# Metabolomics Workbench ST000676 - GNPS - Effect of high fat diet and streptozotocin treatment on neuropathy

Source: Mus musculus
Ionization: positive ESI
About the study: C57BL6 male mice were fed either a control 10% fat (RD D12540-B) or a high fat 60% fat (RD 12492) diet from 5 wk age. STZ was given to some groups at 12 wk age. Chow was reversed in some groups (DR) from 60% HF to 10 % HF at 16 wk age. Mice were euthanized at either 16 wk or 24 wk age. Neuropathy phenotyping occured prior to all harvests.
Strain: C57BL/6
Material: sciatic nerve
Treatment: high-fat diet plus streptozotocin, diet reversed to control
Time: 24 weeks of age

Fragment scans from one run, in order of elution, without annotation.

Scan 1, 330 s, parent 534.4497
(88.1123, 54)
(144.1118, 2)
(239.1467, 2)
(397.0343, 2)
(475.2829, 6)
(475.3860, 10)
(517.3336, 1)
(532.7809, 2)
(534.4525, 100)

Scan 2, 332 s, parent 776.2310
(223.0624, 4)
(281.0529, 15)
(297.0857, 5)
(341.0160, 7)
(355.0732, 29)
(371.1011, 28)
(429.0790, 8)
(429.1058, 5)
(445.1222, 18)
(503.1126, 10)
(593.4410, 6)
(741.1820, 13)
(741.2210, 6)
(776.2338, 100)

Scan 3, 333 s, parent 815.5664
(184.0723, 7)
(219.1732, 20)
(233.1864, 6)
(626.5189, 4)
(630.5630, 1)
(632.5291, 1)
(635.5790, 1)
(728.4974, 1)
(757.5416, 2)
(797.6245, 3)
(797.6559, 2)
(798.5428, 4)
(806.5145, 3)
(815.5645, 100)

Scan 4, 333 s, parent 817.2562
(59.0639, 14)
(179.1044, 28)
(184.0723, 23)
(219.1747, 100)
(470.2297, 23)
(536.3408, 10)
(576.2872, 17)
(636.6309, 29)
(654.5921, 7)
(654.6083, 11)
(674.5103, 11)
(688.3763, 15)
(757.4594, 23)
(800.5385, 36)

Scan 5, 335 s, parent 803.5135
(203.1411, 2)
(219.1734, 100)
(220.1767, 87)
(221.1797, 27)
(413.2691, 3)
(730.4700, 6)
(786.5311, 46)
(800.9939, 3)

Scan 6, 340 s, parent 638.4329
(88.1129, 11)
(223.0517, 3)
(279.1165, 3)
(335.1765, 4)
(453.1237, 4)
(509.1836, 20)
(565.2496, 16)
(621.3099, 100)
(638.4299, 68)

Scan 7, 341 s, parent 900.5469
(601.5152, 1)
(717.4844, 10)
(840.5187, 1)
(841.4777, 11)
(900.5500, 100)

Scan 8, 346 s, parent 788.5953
(184.0730, 20)
(601.5205, 3)
(602.5234, 4)
(603.5297, 56)
(647.5039, 5)
(730.5380, 100)

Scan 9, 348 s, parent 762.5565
(577.5174, 100)
(621.4863, 23)

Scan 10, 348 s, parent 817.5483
(179.1049, 5)
(184.0722, 11)
(219.1721, 30)
(470.2269, 2)
(526.2863, 3)
(628.5364, 6)
(632.3404, 4)
(688.3978, 6)
(730.5297, 2)
(744.4509, 11)
(759.5661, 11)
(799.6436, 7)
(800.5342, 3)
(817.5438, 100)

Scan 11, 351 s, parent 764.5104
(184.0728, 3)
(577.5162, 15)
(578.5174, 25)
(579.5259, 100)
(623.4979, 12)
(706.5367, 3)

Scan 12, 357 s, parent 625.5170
(95.0864, 2)
(122.0237, 3)
(339.2897, 11)
(340.2610, 4)
(342.2408, 3)
(343.2482, 3)
(360.2539, 5)
(368.2579, 4)
(368.2754, 2)
(369.2689, 3)
(386.2724, 6)
(387.2685, 6)
(387.2877, 2)
(625.5167, 100)

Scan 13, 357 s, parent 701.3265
(124.9962, 3)
(184.0732, 100)
(311.2618, 3)
(521.5504, 3)
(575.4927, 15)
(603.5417, 6)
(660.3026, 3)
(683.5521, 9)

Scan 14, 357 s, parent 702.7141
(184.0722, 100)
(185.0754, 5)
(282.2895, 4)
(308.3002, 4)
(313.2728, 4)
(339.2940, 7)
(446.2959, 6)
(505.4473, 4)
(561.4953, 11)
(604.5078, 4)
(684.5399, 8)
(685.4415, 4)
(685.5702, 7)
(700.3118, 4)

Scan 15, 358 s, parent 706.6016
(125.0000, 3)
(184.0732, 100)
(185.0761, 37)
(186.0775, 31)
(187.0800, 5)
(688.5746, 5)
(704.3209, 4)

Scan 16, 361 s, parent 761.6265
(184.0726, 100)
(185.0760, 13)
(575.5027, 6)
(576.5059, 55)
(577.5175, 5)
(604.5391, 7)
(620.5283, 10)
(649.5145, 4)
(703.5705, 95)
(759.1534, 4)

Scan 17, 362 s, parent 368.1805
(135.1137, 45)
(147.1225, 47)
(161.1313, 82)
(199.9683, 44)
(203.1840, 33)
(221.2314, 12)
(233.2310, 48)
(243.2098, 24)
(247.2449, 98)
(257.2272, 82)
(259.2387, 25)
(273.2501, 13)
(333.2907, 100)
(351.2250, 29)

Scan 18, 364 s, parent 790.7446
(184.0723, 4)
(369.3516, 9)
(404.3887, 4)
(603.5341, 19)
(604.5384, 26)
(605.5403, 100)
(649.5157, 6)

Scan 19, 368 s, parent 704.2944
(184.0732, 100)
(185.0752, 12)
(282.2824, 3)
(686.5636, 4)

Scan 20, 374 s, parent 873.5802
(184.0736, 19)
(185.0770, 3)
(612.5874, 3)
(613.5530, 100)
(614.5944, 3)
(687.6254, 3)
(688.6301, 33)
(732.5510, 4)
(776.6710, 3)
(793.6375, 2)
(814.5620, 2)
(856.5935, 2)
(856.6207, 2)
(873.5914, 58)

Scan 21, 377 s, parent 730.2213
(86.0995, 2)
(124.9989, 3)
(184.0729, 100)
(185.0751, 6)
(250.2557, 6)
(308.2980, 11)
(310.3111, 8)
(532.5097, 10)
(550.5212, 10)
(588.4854, 3)
(589.5135, 3)
(604.5410, 3)
(705.6047, 4)
(712.5683, 27)

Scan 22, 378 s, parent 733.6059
(86.0975, 3)
(125.0002, 7)
(184.0730, 100)
(185.0757, 44)
(497.3439, 2)
(731.2180, 13)

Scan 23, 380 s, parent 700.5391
(264.2696, 24)
(309.2407, 17)
(310.2438, 22)
(311.2551, 34)
(312.2597, 42)
(313.2635, 39)
(388.2651, 22)
(389.2671, 22)
(390.2694, 28)
(391.2957, 10)
(520.5023, 29)
(558.4996, 16)
(559.5037, 83)
(682.5614, 100)

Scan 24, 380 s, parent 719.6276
(124.9991, 2)
(184.0732, 100)
(185.0759, 34)
(186.0769, 15)
(578.5189, 12)
(701.5868, 5)
(717.3000, 3)

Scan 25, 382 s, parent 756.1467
(86.0984, 3)
(124.9999, 3)
(146.9811, 7)
(184.0714, 100)
(185.0767, 6)
(572.4694, 21)
(696.4337, 4)
(696.4585, 12)

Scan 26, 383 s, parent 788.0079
(184.0718, 9)
(603.5320, 100)

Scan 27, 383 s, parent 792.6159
(605.5490, 26)
(606.5525, 36)
(607.5544, 100)
(650.5190, 2)
(651.5248, 14)

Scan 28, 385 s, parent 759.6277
(86.0970, 3)
(124.9995, 8)
(184.0723, 100)
(184.9612, 3)
(185.0747, 43)
(496.3370, 3)
(497.3423, 3)
(576.5051, 3)
(757.1525, 19)

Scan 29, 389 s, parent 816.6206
(184.0732, 11)
(389.3054, 2)
(631.5657, 100)
(675.5353, 40)
(758.5693, 86)

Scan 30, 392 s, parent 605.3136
(117.0094, 4)
(265.2559, 1)
(347.1753, 1)
(441.2940, 2)
(575.3027, 34)
(605.3151, 100)

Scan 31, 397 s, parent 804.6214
(184.0725, 12)
(605.5482, 19)
(619.5664, 8)
(746.5697, 100)

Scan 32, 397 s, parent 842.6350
(184.0718, 10)
(657.5794, 62)
(784.5827, 100)

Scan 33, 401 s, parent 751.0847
(184.0736, 5)
(361.2740, 14)
(363.2902, 8)
(364.2608, 14)
(365.2618, 14)
(385.2755, 14)
(386.2763, 29)
(387.2843, 30)
(388.2736, 8)
(389.3054, 10)
(390.2772, 11)
(609.5211, 100)
(610.5260, 36)
(751.0786, 38)

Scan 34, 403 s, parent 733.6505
(124.9992, 2)
(184.0728, 100)
(185.0759, 27)
(186.0772, 11)
(592.5287, 2)
(715.6021, 5)
(731.2764, 3)

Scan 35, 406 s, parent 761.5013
(86.0970, 5)
(124.9994, 11)
(166.0616, 2)
(184.0719, 100)
(184.8558, 7)
(184.9610, 6)
(185.0739, 38)
(496.3364, 5)
(497.3423, 6)
(505.3453, 2)
(578.5181, 4)
(759.1587, 22)

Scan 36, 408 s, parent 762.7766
(86.0978, 3)
(124.9998, 7)
(184.0730, 100)
(185.0757, 59)
(186.0775, 35)
(497.3401, 3)
(498.3446, 2)
(760.1579, 15)

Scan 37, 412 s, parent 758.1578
(124.9997, 3)
(184.0728, 100)
(185.0746, 3)
(560.5357, 5)
(578.5454, 8)
(733.6255, 3)
(740.6016, 25)
(755.5977, 8)

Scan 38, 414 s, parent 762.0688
(86.0973, 3)
(124.9995, 6)
(184.0726, 100)
(185.0755, 26)
(759.1598, 4)

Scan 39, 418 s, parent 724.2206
(121.1017, 4)
(279.2635, 11)
(337.2877, 9)
(339.3004, 32)
(361.2761, 100)
(364.2546, 78)
(583.4793, 25)

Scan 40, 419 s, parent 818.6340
(184.0728, 4)
(633.5803, 100)
(677.5500, 24)
(760.5845, 34)

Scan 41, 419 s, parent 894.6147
(184.0746, 2)
(652.6646, 3)
(709.6080, 100)
(811.5941, 5)
(836.6065, 10)
(894.6201, 99)

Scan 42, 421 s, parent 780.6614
(262.2538, 3)
(264.2690, 21)
(282.2794, 2)
(582.5638, 12)
(600.5721, 45)
(618.5798, 6)
(639.5473, 7)
(762.6262, 100)

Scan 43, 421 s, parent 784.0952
(184.0728, 100)
(265.2673, 6)
(578.5295, 9)
(599.4871, 8)
(600.4894, 6)
(600.5131, 11)
(601.5209, 5)
(642.5352, 6)
(724.4633, 6)
(724.4972, 16)
(765.6146, 6)
(765.6603, 10)
(766.6107, 20)
(782.5557, 12)

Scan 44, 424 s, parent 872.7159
(184.0726, 10)
(659.6024, 1)
(685.6125, 4)
(686.6166, 8)
(687.6193, 55)
(787.6036, 2)
(814.6227, 3)
(872.7082, 100)

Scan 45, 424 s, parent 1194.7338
(289.1497, 5)
(937.1103, 4)
(1087.3375, 5)
(1120.3589, 32)
(1120.6971, 9)
(1139.3688, 5)
(1173.2642, 6)
(1177.7100, 8)
(1183.3842, 100)
(1183.7203, 30)
(1184.0552, 5)
(1189.0587, 13)
(1189.3971, 4)
(1194.7413, 7)

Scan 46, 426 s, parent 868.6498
(184.0717, 6)
(683.5946, 100)
(810.6018, 68)

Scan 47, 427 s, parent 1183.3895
(289.1494, 6)
(887.5778, 5)
(937.1107, 7)
(993.6501, 7)
(1050.1932, 8)
(1087.3334, 9)
(1120.3541, 40)
(1120.6981, 12)
(1123.7281, 4)
(1139.3699, 6)
(1173.2577, 9)
(1177.7080, 11)
(1178.0471, 4)
(1183.3867, 100)

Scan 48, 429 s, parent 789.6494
(184.0725, 62)
(185.0751, 25)
(186.0778, 15)
(262.2540, 6)
(264.2674, 15)
(562.5569, 5)
(574.5552, 25)
(592.5648, 33)
(604.5353, 26)
(609.5801, 9)
(610.5732, 4)
(702.5403, 5)
(754.6193, 100)
(772.6274, 91)

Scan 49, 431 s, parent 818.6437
(184.0719, 19)
(633.5786, 100)
(760.5823, 35)

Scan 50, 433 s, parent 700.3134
(311.2559, 81)
(313.2764, 56)
(339.2823, 58)
(339.3030, 10)
(388.2486, 62)
(390.2774, 52)
(559.5179, 100)

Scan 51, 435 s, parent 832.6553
(184.0726, 11)
(634.5989, 2)
(647.5940, 34)
(652.6019, 4)
(774.6011, 100)
(814.6522, 11)
(832.6435, 74)

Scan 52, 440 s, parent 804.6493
(184.0720, 16)
(388.2607, 26)
(389.3048, 3)
(390.2744, 6)
(415.3181, 14)
(416.2958, 2)
(417.3344, 68)
(540.3477, 5)
(663.5657, 28)
(746.6031, 100)
(786.5782, 4)

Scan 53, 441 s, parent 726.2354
(93.0740, 6)
(161.1370, 4)
(337.2827, 19)
(339.2868, 100)
(388.2364, 10)
(388.2682, 16)
(388.2842, 5)
(390.2797, 53)
(462.2842, 20)
(546.5298, 4)
(585.5244, 28)
(587.5524, 3)
(611.5397, 4)
(708.5397, 4)

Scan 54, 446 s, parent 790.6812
(124.9996, 6)
(184.0726, 100)
(185.0755, 55)
(186.0773, 27)
(264.2679, 3)
(525.3733, 3)
(605.5480, 21)
(788.1008, 15)

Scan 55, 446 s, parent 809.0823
(262.2523, 4)
(264.2680, 28)
(282.2762, 3)
(610.5910, 16)
(611.5955, 2)
(612.6042, 2)
(628.6006, 47)
(629.6026, 8)
(646.6133, 6)
(790.6548, 100)
(791.6561, 24)

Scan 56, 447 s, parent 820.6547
(184.0739, 27)
(264.2682, 4)
(622.5817, 3)
(633.5864, 5)
(634.5851, 12)
(635.5906, 69)
(640.5810, 3)
(640.6053, 8)
(641.6096, 2)
(658.6163, 5)
(679.5609, 28)
(762.5966, 100)
(802.6551, 30)

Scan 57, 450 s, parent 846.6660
(184.0726, 4)
(661.6108, 100)
(788.6154, 41)

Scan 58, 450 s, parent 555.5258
(85.1014, 2)
(257.2419, 4)
(285.2397, 8)
(313.2745, 62)
(537.5212, 100)
(537.5712, 4)

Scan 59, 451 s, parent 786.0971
(125.0000, 3)
(184.0732, 100)
(185.0758, 2)
(264.2686, 4)
(588.5705, 13)
(605.6006, 7)
(606.5833, 18)
(623.6175, 4)
(767.6530, 14)
(768.6327, 59)

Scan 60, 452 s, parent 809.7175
(262.2529, 5)
(263.2561, 3)
(264.2682, 13)
(265.2715, 10)
(282.2788, 3)
(599.5953, 3)
(610.5913, 5)
(611.5944, 22)
(613.6099, 4)
(628.6024, 15)
(629.6044, 53)
(647.6164, 11)
(790.6531, 2)
(791.6562, 100)

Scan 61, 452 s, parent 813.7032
(184.0737, 100)
(185.0767, 18)
(186.0781, 6)
(264.2696, 2)
(615.5898, 10)
(632.6036, 2)
(633.5994, 13)
(795.6590, 43)
(811.0818, 4)

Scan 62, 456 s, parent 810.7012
(146.9821, 4)
(184.0718, 10)
(264.2684, 6)
(265.2725, 6)
(605.5446, 14)
(612.5969, 11)
(627.5309, 36)
(628.6073, 5)
(629.6054, 10)
(630.6131, 58)
(648.6263, 52)
(669.5806, 9)
(751.5225, 60)
(792.6604, 100)

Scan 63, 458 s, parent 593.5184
(219.2145, 2)
(239.2378, 3)
(262.2502, 4)
(262.2666, 3)
(263.2501, 18)
(265.2683, 4)
(311.2668, 17)
(313.2709, 41)
(337.2632, 9)
(337.2839, 12)
(339.2910, 13)
(557.5418, 3)
(575.5074, 100)
(593.5214, 50)

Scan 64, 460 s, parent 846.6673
(184.0730, 7)
(661.6113, 100)
(788.6165, 73)

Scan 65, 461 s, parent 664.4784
(264.2661, 3)
(383.1407, 4)
(384.1392, 4)
(439.2028, 9)
(440.2044, 14)
(495.2622, 29)
(496.2668, 67)
(551.3273, 17)
(552.3297, 70)
(607.3892, 11)
(608.3932, 100)
(628.5990, 6)
(646.6113, 21)

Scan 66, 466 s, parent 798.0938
(262.2531, 15)
(263.2553, 12)
(264.2653, 2)
(587.5939, 2)
(599.5974, 11)
(601.6115, 3)
(616.5956, 4)
(617.6043, 34)
(618.6059, 2)
(635.6371, 2)
(657.5759, 7)
(779.6586, 100)
(780.6590, 13)
(798.0941, 5)

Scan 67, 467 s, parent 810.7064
(264.2681, 21)
(265.2709, 3)
(282.2787, 2)
(612.6052, 13)
(614.6279, 2)
(629.6066, 4)
(630.6152, 65)
(648.6279, 31)
(792.6694, 100)

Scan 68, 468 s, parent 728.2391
(339.2886, 100)
(390.2721, 49)
(390.3092, 2)
(462.3097, 5)
(587.5095, 2)
(587.5484, 40)

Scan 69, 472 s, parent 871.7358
(184.0724, 15)
(686.6138, 3)
(813.6841, 100)
(836.6893, 2)
(871.7378, 31)

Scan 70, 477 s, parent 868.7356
(59.0628, 3)
(184.0726, 1)
(264.2675, 3)
(612.6033, 3)
(630.6168, 12)
(648.6271, 2)
(792.6699, 28)
(810.6798, 8)
(865.9574, 1)
(868.7322, 100)

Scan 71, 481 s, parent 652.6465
(252.2685, 5)
(264.2687, 25)
(353.2700, 12)
(355.2843, 7)
(379.2855, 6)
(381.3012, 100)
(407.3162, 4)
(409.3327, 5)
(547.4727, 56)
(575.5040, 12)
(604.6053, 8)
(616.6036, 23)
(634.6149, 96)
(635.5244, 4)

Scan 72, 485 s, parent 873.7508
(184.0717, 14)
(687.6309, 3)
(688.6323, 48)
(815.7000, 100)

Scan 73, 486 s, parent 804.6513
(184.0719, 53)
(185.0739, 15)
(186.0763, 12)
(313.2738, 36)
(369.3355, 41)
(606.6163, 11)
(607.5649, 94)
(607.6158, 27)
(624.6172, 27)
(625.5679, 15)
(625.6278, 92)
(642.6262, 13)
(746.5982, 14)
(787.6827, 100)

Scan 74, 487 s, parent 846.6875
(184.0731, 4)
(631.6208, 3)
(649.6330, 7)
(661.6133, 100)
(666.6400, 2)
(667.6424, 8)
(788.6180, 26)
(811.6819, 16)
(829.6964, 22)

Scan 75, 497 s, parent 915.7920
(88.1129, 3)
(264.2654, 1)
(630.6122, 2)
(630.6390, 1)
(648.6320, 5)
(794.6885, 3)
(795.6899, 6)
(810.6818, 18)
(812.6960, 2)
(813.7134, 2)
(828.6979, 5)
(856.5853, 1)
(857.6936, 3)
(915.7914, 100)

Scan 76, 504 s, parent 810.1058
(264.2662, 58)
(307.2955, 17)
(390.2880, 34)
(392.3030, 18)
(419.3548, 53)
(421.3655, 100)
(630.5964, 29)
(630.6183, 91)
(632.6486, 17)
(648.6293, 78)
(669.5945, 70)
(791.6716, 19)
(792.6518, 87)
(792.6819, 69)

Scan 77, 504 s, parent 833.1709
(184.0717, 9)
(185.0764, 3)
(632.6261, 3)
(633.6422, 3)
(634.6376, 6)
(650.6430, 11)
(651.6458, 22)
(652.6473, 72)
(653.6462, 4)
(668.6528, 15)
(669.6572, 31)
(670.6604, 100)
(671.6642, 14)
(833.1717, 34)

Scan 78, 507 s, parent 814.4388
(184.0729, 16)
(264.2679, 8)
(265.2717, 6)
(266.2779, 3)
(284.2943, 4)
(615.6274, 3)
(616.6321, 8)
(632.6347, 3)
(633.6379, 9)
(634.6475, 72)
(652.6601, 100)
(673.6122, 3)
(795.6840, 12)
(796.6940, 63)

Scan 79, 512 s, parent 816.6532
(124.9999, 3)
(184.0731, 77)
(185.0760, 24)
(284.2954, 2)
(285.2977, 2)
(618.6431, 2)
(634.6459, 9)
(635.6522, 20)
(636.6545, 46)
(652.6567, 15)
(653.6623, 37)
(654.6654, 100)
(798.6940, 14)
(814.0945, 7)

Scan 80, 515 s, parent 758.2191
(184.0738, 2)
(221.0828, 2)
(281.0520, 11)
(326.9634, 1)
(339.2895, 2)
(341.0173, 5)
(355.0701, 4)
(367.3223, 2)
(415.0341, 3)
(420.3267, 1)
(429.0910, 5)
(503.1096, 10)
(617.5810, 2)
(758.2209, 100)

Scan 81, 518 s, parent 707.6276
(184.0743, 4)
(245.2306, 4)
(263.2340, 4)
(407.3159, 35)
(408.3186, 54)
(409.3312, 41)
(410.3362, 46)
(433.3332, 4)
(434.3293, 6)
(574.4792, 7)
(574.5094, 4)
(601.5125, 11)
(602.5242, 100)
(690.5734, 27)

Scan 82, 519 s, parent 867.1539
(146.9809, 10)
(661.6122, 25)
(662.6165, 3)
(683.5909, 80)
(684.5932, 13)
(807.5884, 100)
(808.5895, 20)
(863.8928, 3)
(867.1635, 16)

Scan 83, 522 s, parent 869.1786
(184.0731, 71)
(663.6164, 9)
(683.5717, 6)
(684.5932, 11)
(685.6010, 35)
(685.6324, 6)
(807.5775, 6)
(808.5749, 12)
(809.5955, 56)
(844.6848, 89)
(845.6813, 76)
(866.6619, 100)
(867.6608, 66)
(869.1803, 74)

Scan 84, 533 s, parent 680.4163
(439.2008, 3)
(495.2666, 14)
(551.3311, 16)
(607.3884, 29)
(662.6605, 3)
(663.4522, 100)

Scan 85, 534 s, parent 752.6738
(59.0627, 2)
(88.1131, 19)
(361.2744, 3)
(389.3054, 1)
(549.4890, 10)
(611.5341, 3)
(632.6351, 2)
(651.6362, 2)
(709.5005, 7)
(709.5337, 4)
(711.4130, 1)
(750.1760, 1)
(750.2953, 1)
(752.6680, 100)

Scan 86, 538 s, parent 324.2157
(86.0938, 3)
(149.0227, 61)
(205.0880, 31)
(279.1576, 51)
(307.2033, 6)
(324.2161, 100)

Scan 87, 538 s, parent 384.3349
(88.1178, 2)
(211.1442, 1)
(221.2260, 2)
(288.9252, 1)
(296.2869, 7)
(296.3005, 9)
(301.1388, 8)
(302.1434, 31)
(366.3178, 2)
(366.3475, 4)
(367.2794, 22)
(367.3456, 2)
(367.3687, 25)
(384.3320, 100)

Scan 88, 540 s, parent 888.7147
(340.2944, 2)
(426.4007, 3)
(427.4041, 2)
(571.4684, 6)
(573.4869, 4)
(575.4975, 4)
(599.5021, 6)
(689.6415, 22)
(691.6506, 8)
(703.6539, 22)
(830.6711, 23)
(853.7306, 36)
(871.7341, 4)
(888.7273, 100)

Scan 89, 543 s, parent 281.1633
(121.0276, 5)
(122.0289, 3)
(123.0368, 4)
(149.0227, 54)
(150.0247, 85)
(151.0275, 100)
(205.0827, 4)
(206.0872, 7)
(207.0924, 23)

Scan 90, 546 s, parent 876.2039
(184.0732, 100)
(185.0760, 37)
(186.0764, 23)
(689.6454, 6)
(690.6487, 33)
(691.6499, 10)
(872.7139, 16)
(873.7096, 10)
(876.2104, 6)

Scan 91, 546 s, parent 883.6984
(184.0730, 8)
(711.6262, 5)
(835.6129, 12)
(872.7123, 100)
(873.7183, 5)
(883.6989, 31)
